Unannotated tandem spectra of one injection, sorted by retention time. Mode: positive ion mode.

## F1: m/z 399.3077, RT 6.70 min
97.960 → 5
116.131 → 12
119.078 → 9
135.118 → 8
142.079 → 9
156.882 → 7
167.068 → 8
188.925 → 5
199.242 → 6
216.983 → 7
231.175 → 8
257.201 → 5
263.153 → 6
266.154 → 5
301.136 → 8
319.962 → 7
352.963 → 7
355.781 → 5
360.905 → 8
392.138 → 6
397.227 → 8
399.305 → 100

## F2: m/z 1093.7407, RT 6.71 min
84.118 → 6
197.977 → 7
208.170 → 8
240.960 → 27
242.958 → 9
244.946 → 7
390.241 → 6
392.154 → 7
409.147 → 30
410.149 → 12
411.143 → 31
421.368 → 6
498.904 → 6
521.871 → 6
537.388 → 8
561.050 → 8
577.213 → 6
577.332 → 100
578.342 → 27
579.328 → 48
580.329 → 18
632.342 → 6

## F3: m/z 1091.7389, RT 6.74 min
143.010 → 8
203.002 → 8
221.080 → 8
222.939 → 9
240.956 → 34
242.956 → 34
288.074 → 8
370.393 → 10
393.219 → 8
409.096 → 8
409.145 → 27
411.143 → 13
452.521 → 8
537.396 → 11
545.094 → 8
577.330 → 100
578.336 → 62
579.330 → 59
580.335 → 32
604.194 → 9
618.361 → 11
656.849 → 11

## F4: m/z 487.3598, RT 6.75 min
109.101 → 14
183.087 → 15
209.110 → 17
230.243 → 20
240.209 → 7
248.868 → 14
252.780 → 9
282.828 → 19
306.277 → 9
319.933 → 11
322.330 → 19
329.166 → 11
338.922 → 13
357.171 → 16
360.111 → 12
391.177 → 11
410.768 → 13
413.718 → 8
472.310 → 9
485.372 → 13
487.357 → 100

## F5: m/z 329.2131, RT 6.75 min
60.011 → 44
77.928 → 40
78.072 → 40
113.084 → 41
115.023 → 39
116.931 → 50
134.944 → 86
136.938 → 100
164.930 → 45
165.936 → 39
170.965 → 45
180.984 → 41
181.052 → 42
182.917 → 39
190.944 → 43
208.923 → 51
211.101 → 38
229.064 → 50
234.125 → 56
235.889 → 50
240.271 → 47
253.001 → 39

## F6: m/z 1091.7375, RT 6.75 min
77.882 → 7
170.942 → 6
193.192 → 5
240.956 → 15
242.958 → 6
248.937 → 5
252.147 → 6
405.721 → 5
409.143 → 24
410.142 → 9
411.147 → 19
412.133 → 5
503.127 → 6
537.401 → 15
538.403 → 6
577.025 → 5
577.332 → 100
578.330 → 43
579.334 → 51
580.332 → 21
581.334 → 7
583.388 → 7

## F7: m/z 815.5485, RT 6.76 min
134.095 → 14
162.995 → 17
175.144 → 16
179.178 → 14
183.025 → 17
219.151 → 21
243.006 → 15
258.021 → 14
279.693 → 21
285.061 → 18
299.129 → 16
301.153 → 16
315.198 → 21
347.139 → 18
435.103 → 16
511.327 → 15
537.391 → 100
538.397 → 62
539.391 → 18
539.444 → 16
813.504 → 14
813.574 → 15

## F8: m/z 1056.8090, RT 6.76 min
537.393 → 100
538.304 → 2
538.395 → 100
539.395 → 51
540.393 → 14
541.397 → 4
543.378 → 3

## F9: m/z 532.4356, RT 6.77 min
84.116 → 39
105.000 → 69
105.025 → 30
106.999 → 41
115.022 → 32
143.014 → 98
144.016 → 87
144.959 → 36
161.027 → 35
198.995 → 30
206.013 → 33
211.841 → 33
216.982 → 47
222.134 → 35
234.993 → 90
236.002 → 36
252.966 → 33
282.103 → 34
318.205 → 30
346.223 → 36
385.172 → 100
488.335 → 32

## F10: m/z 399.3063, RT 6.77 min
109.097 → 13
111.080 → 14
123.966 → 17
147.112 → 20
161.075 → 13
161.097 → 14
161.120 → 16
167.089 → 4
175.102 → 4
182.094 → 22
200.162 → 9
206.779 → 5
222.182 → 8
243.152 → 13
252.122 → 15
255.120 → 15
343.333 → 13
344.285 → 12
350.238 → 12
380.201 → 15
399.303 → 100

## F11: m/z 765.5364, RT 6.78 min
116.101 → 11
157.103 → 11
164.983 → 9
198.969 → 11
248.949 → 11
249.155 → 10
250.169 → 13
255.161 → 10
273.184 → 11
282.302 → 16
397.231 → 9
408.198 → 12
499.891 → 11
535.945 → 10
537.389 → 25
538.393 → 11
545.131 → 10
630.391 → 11
657.113 → 10
721.490 → 10
729.892 → 15
765.528 → 100

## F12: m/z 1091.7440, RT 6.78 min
95.080 → 6
144.933 → 7
168.936 → 8
186.955 → 7
240.958 → 22
242.957 → 15
291.261 → 8
316.875 → 6
345.261 → 6
409.143 → 32
410.149 → 8
411.142 → 9
431.701 → 6
576.419 → 7
577.336 → 100
577.968 → 6
578.327 → 36
579.332 → 53
580.331 → 22
581.336 → 10
591.395 → 6
907.798 → 7

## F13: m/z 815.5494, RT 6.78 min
138.093 → 16
143.017 → 20
154.094 → 20
204.960 → 17
214.920 → 22
234.988 → 19
299.174 → 16
300.139 → 20
302.125 → 18
303.226 → 18
325.967 → 16
390.272 → 19
391.157 → 19
445.456 → 18
521.316 → 24
526.893 → 20
537.394 → 100
537.459 → 29
538.398 → 74
539.392 → 63
773.554 → 22
773.980 → 24

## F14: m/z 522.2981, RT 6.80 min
91.994 → 9
121.051 → 10
134.058 → 14
179.082 → 11
179.181 → 10
210.115 → 13
298.114 → 12
313.127 → 10
313.141 → 9
329.303 → 12
359.235 → 12
385.009 → 11
385.165 → 10
391.141 → 9
402.245 → 9
428.288 → 10
438.256 → 9
450.201 → 9
466.239 → 9
481.769 → 10
492.165 → 10
522.297 → 100

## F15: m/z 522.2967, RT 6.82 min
112.016 → 13
115.988 → 16
148.023 → 15
155.072 → 20
162.011 → 19
162.927 → 18
163.939 → 16
185.039 → 17
227.206 → 17
270.317 → 16
310.152 → 16
312.135 → 13
326.147 → 14
329.141 → 15
372.375 → 15
438.223 → 24
450.181 → 15
450.217 → 19
465.226 → 15
478.315 → 15
520.603 → 16
522.293 → 100

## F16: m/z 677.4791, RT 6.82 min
93.880 → 4
144.964 → 4
174.970 → 4
192.960 → 4
222.960 → 4
235.000 → 6
311.292 → 4
369.822 → 4
432.831 → 4
514.982 → 4
515.312 → 4
528.493 → 5
537.388 → 6
537.418 → 5
538.384 → 6
539.399 → 4
551.109 → 4
557.402 → 4
606.230 → 4
648.884 → 5
675.883 → 4
677.479 → 100

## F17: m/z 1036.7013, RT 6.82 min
115.025 → 4
129.989 → 5
219.175 → 5
239.818 → 4
300.239 → 5
330.214 → 4
353.225 → 4
429.133 → 4
438.248 → 8
504.776 → 4
522.297 → 100
522.365 → 5
523.119 → 4
523.294 → 24
524.299 → 4
526.044 → 4
526.441 → 4
537.396 → 13
538.402 → 6
542.875 → 4
567.333 → 4
627.401 → 4

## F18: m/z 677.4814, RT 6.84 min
133.089 → 6
144.969 → 7
158.942 → 5
174.996 → 5
176.038 → 7
198.013 → 8
219.010 → 5
220.997 → 7
231.001 → 7
234.982 → 6
239.017 → 5
261.161 → 6
265.301 → 7
298.944 → 6
329.116 → 5
421.156 → 5
436.155 → 6
440.956 → 7
455.842 → 6
458.267 → 6
537.400 → 20
677.483 → 100

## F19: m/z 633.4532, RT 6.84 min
124.039 → 5
155.017 → 4
187.923 → 5
200.145 → 6
205.932 → 5
217.986 → 4
221.003 → 5
221.995 → 4
268.964 → 4
311.246 → 4
386.734 → 4
405.144 → 5
438.242 → 5
439.228 → 6
442.768 → 5
450.250 → 5
459.755 → 5
509.357 → 4
529.890 → 4
538.395 → 7
630.696 → 5
633.451 → 100

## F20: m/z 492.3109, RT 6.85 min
117.066 → 22
117.073 → 20
117.079 → 24
121.071 → 22
137.099 → 31
145.048 → 21
145.098 → 19
147.104 → 28
149.129 → 21
151.117 → 24
219.149 → 22
220.167 → 81
221.172 → 41
235.191 → 100
236.200 → 25
267.181 → 29
337.177 → 24
338.252 → 26
339.322 → 43
396.383 → 26
421.344 → 22
446.303 → 46

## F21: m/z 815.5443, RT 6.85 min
188.100 → 13
219.166 → 15
249.129 → 21
266.895 → 12
297.140 → 13
297.239 → 11
301.060 → 14
305.170 → 18
305.205 → 15
362.763 → 14
443.941 → 12
536.315 → 18
537.392 → 100
538.391 → 58
539.389 → 25
541.378 → 15
667.471 → 11
678.313 → 12
742.469 → 13
773.510 → 11
780.495 → 11
811.610 → 11

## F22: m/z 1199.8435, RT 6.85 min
233.085 → 8
267.721 → 8
272.882 → 9
287.847 → 8
321.077 → 8
331.217 → 7
385.176 → 7
387.192 → 7
426.203 → 8
442.412 → 10
501.776 → 9
504.258 → 8
537.112 → 8
537.392 → 100
538.392 → 60
539.395 → 20
601.286 → 8
629.387 → 7
655.314 → 8
685.427 → 31
686.452 → 10
688.454 → 8

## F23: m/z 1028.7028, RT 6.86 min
124.938 → 17
143.016 → 19
170.089 → 17
186.075 → 22
188.100 → 24
215.146 → 22
278.143 → 27
288.157 → 22
360.874 → 17
364.186 → 24
395.175 → 20
395.222 → 18
403.020 → 21
406.235 → 21
514.290 → 100
519.232 → 18
537.393 → 56
539.393 → 26
543.385 → 27
638.659 → 22
647.613 → 20
677.365 → 20

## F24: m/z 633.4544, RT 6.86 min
140.978 → 3
146.003 → 3
195.064 → 3
197.059 → 3
205.932 → 6
223.948 → 3
242.960 → 3
244.140 → 3
350.883 → 4
375.173 → 3
387.184 → 4
404.123 → 3
437.233 → 9
437.257 → 3
469.770 → 4
499.424 → 3
537.393 → 4
537.440 → 3
594.458 → 3
610.738 → 3
613.209 → 3
633.452 → 100

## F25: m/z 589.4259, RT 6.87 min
144.081 → 3
190.950 → 6
200.999 → 7
231.731 → 6
244.127 → 4
261.171 → 7
316.224 → 4
321.070 → 6
329.831 → 8
348.119 → 4
377.246 → 4
396.232 → 5
445.511 → 8
464.779 → 6
478.141 → 5
500.359 → 7
523.536 → 4
547.396 → 4
551.736 → 6
562.229 → 6
567.044 → 8
589.425 → 100

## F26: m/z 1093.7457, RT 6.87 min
128.167 → 9
143.015 → 13
151.151 → 8
222.949 → 8
226.948 → 16
234.994 → 8
240.956 → 66
242.954 → 13
277.219 → 9
281.043 → 8
301.775 → 7
409.145 → 58
410.159 → 15
411.146 → 28
412.152 → 9
537.121 → 7
538.409 → 13
539.393 → 8
577.333 → 100
578.336 → 72
579.329 → 92
580.329 → 31

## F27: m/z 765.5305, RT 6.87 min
117.092 → 16
182.963 → 16
220.982 → 14
249.147 → 25
249.169 → 15
363.294 → 12
366.320 → 13
388.838 → 12
407.133 → 14
499.255 → 13
536.895 → 11
537.043 → 15
537.320 → 13
537.383 → 15
538.401 → 28
539.382 → 13
559.246 → 15
684.323 → 16
697.397 → 12
709.930 → 15
719.455 → 15
765.531 → 100

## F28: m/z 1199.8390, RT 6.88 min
193.918 → 6
329.110 → 7
354.116 → 5
401.909 → 7
430.086 → 6
480.267 → 5
483.549 → 5
485.086 → 6
511.870 → 5
521.084 → 6
537.396 → 100
538.397 → 30
538.490 → 6
539.396 → 19
539.484 → 6
630.376 → 6
681.317 → 6
685.430 → 17
686.437 → 14
686.550 → 6
687.519 → 5
1184.172 → 5

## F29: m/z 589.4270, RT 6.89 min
123.076 → 6
143.878 → 5
147.116 → 4
156.109 → 4
198.950 → 4
204.180 → 4
236.164 → 5
299.108 → 5
309.332 → 5
322.108 → 4
333.132 → 4
372.936 → 5
385.181 → 4
435.834 → 4
453.079 → 4
455.268 → 5
467.658 → 5
556.392 → 6
584.753 → 4
586.309 → 4
587.350 → 5
589.426 → 100

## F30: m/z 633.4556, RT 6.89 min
146.943 → 73
159.920 → 94
169.050 → 100
184.060 → 88
203.138 → 78
205.936 → 69
217.971 → 90
234.920 → 82
289.070 → 82
290.137 → 65
331.097 → 61
352.200 → 88
357.291 → 55
364.129 → 84
406.130 → 69
463.209 → 65
468.278 → 69
537.388 → 63
546.404 → 69
566.332 → 100
589.480 → 80
631.433 → 78

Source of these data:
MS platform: maXis
Preparation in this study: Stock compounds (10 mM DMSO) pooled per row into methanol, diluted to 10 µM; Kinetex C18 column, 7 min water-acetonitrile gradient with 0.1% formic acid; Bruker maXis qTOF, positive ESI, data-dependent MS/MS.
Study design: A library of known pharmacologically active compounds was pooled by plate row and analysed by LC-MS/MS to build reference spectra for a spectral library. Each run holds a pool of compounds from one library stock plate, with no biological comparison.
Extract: methanol
Dose: 10 µM
Run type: standard
Data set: NIH Pharmacologically Active Library
MassIVE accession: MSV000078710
